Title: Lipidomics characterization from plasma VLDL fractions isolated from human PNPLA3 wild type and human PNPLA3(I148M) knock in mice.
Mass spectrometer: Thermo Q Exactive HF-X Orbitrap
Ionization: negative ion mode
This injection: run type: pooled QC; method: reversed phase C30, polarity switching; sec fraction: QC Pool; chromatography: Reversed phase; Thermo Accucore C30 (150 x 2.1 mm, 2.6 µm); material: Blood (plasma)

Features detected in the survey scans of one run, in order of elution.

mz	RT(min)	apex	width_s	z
659.467	14.74	7.6e4	14	-
358.086	14.76	7.1e4	11	-
485.162	14.76	6.3e4	14	-
735.582	14.77	9.9e4	41	-
231.048	14.77	8.9e4	32	-
285.909	14.77	8.7e4	5	-
602.854	14.77	6.5e4	12	-
237.076	14.79	1.0e5	57	-
610.843	14.80	9.2e4	48	-
756.946	14.82	7.6e4	23	-
212.911	14.83	2.5e5	4	-
357.064	14.83	1.3e5	34	-
560.876	14.83	1.3e5	20	-
248.730	14.85	1.2e5	50	-
337.906	14.85	8.5e4	50	-
640.810	14.86	7.8e4	33	-
358.899	14.86	7.1e4	6	-
227.028	14.86	6.5e4	48	-
701.585	14.88	8.2e4	47	-
218.078	14.88	7.7e4	17	-
288.936	14.88	6.9e4	11	-
334.026	14.89	6.3e4	19	-
393.943	14.91	7.0e4	7	-
236.930	14.92	1.8e5	5	-
278.111	14.92	7.3e4	5	-
247.984	14.92	6.9e4	6	-
357.153	14.94	8.2e4	25	-
616.870	14.94	7.5e4	25	-
386.130	14.95	6.5e4	7	-
534.932	14.97	9.8e4	20	-
304.914	14.97	9.3e4	55	-
353.955	14.98	9.7e4	33	-
709.648	14.98	8.4e4	72	-
658.820	14.98	6.3e4	26	-
490.859	14.98	6.2e4	8	-
455.411	15.00	8.7e4	17	-
454.436	15.00	6.6e4	9	-
458.895	15.00	6.2e4	21	-
427.972	15.01	6.5e4	16	-
527.467	15.01	6.4e4	11	-
371.902	15.01	6.2e4	4	-
688.958	15.02	1.5e5	14	-
223.028	15.02	7.9e4	14	-
456.898	15.02	7.8e4	15	-
500.906	15.02	7.7e4	14	-
273.120	15.02	7.3e4	8	-
514.921	15.02	6.6e4	21	-
509.494	15.02	6.5e4	7	-
880.609	15.04	1.2e5	6	-
301.115	15.04	9.5e4	34	-
690.956	15.04	9.2e4	15	-
372.127	15.04	8.5e4	81	-
495.479	15.04	7.1e4	20	-
492.856	15.04	6.5e4	10	-
248.831	15.05	1.0e5	18	-
924.597	15.05	9.1e4	6	-
486.953	15.05	8.5e4	12	-
313.079	15.05	8.4e4	15	-
325.184	15.05	8.0e4	34	-
511.474	15.05	7.2e4	3	-
505.904	15.05	6.9e4	5	-
472.936	15.07	7.7e4	20	-
542.854	15.07	6.3e4	8	-
818.593	15.08	1.3e5	10	-
814.602	15.08	9.9e4	10	-
457.166	15.08	7.6e4	7	-
231.048	15.08	7.5e4	15	-
576.882	15.08	6.3e4	5	-
731.622	15.10	8.5e4	17	-
325.034	15.10	6.8e4	9	-
216.118	15.10	6.6e4	31	-
756.946	15.13	9.8e4	63	-
864.614	15.13	8.4e4	10	-
638.812	15.14	6.7e4	11	-
346.997	15.15	9.2e4	34	-
642.807	15.15	8.8e4	26	-
467.948	15.15	8.0e4	21	-
227.028	15.17	8.6e4	31	-
413.091	15.20	7.5e4	21	-
245.989	15.20	6.8e4	15	-
228.905	15.23	2.6e5	4	-
232.932	15.23	1.0e5	25	-
582.882	15.23	7.9e4	33	-
231.048	15.26	6.2e4	18	-
238.008	15.29	1.1e5	39	-
790.597	15.30	1.4e5	16	1
868.608	15.30	1.4e5	10	-
764.582	15.30	7.4e4	8	-
288.936	15.30	6.4e4	39	-
770.962	15.35	7.7e4	20	-
701.585	15.35	7.2e4	11	-
869.611	15.35	7.0e4	9	-
231.110	15.36	6.8e4	28	-
218.078	15.36	6.8e4	7	-
248.937	15.38	1.6e5	17	-
241.056	15.38	1.2e5	6	-
357.153	15.38	6.7e4	4	-
297.048	15.39	1.3e5	8	-
240.059	15.39	1.3e5	7	-
248.831	15.39	1.0e5	25	-
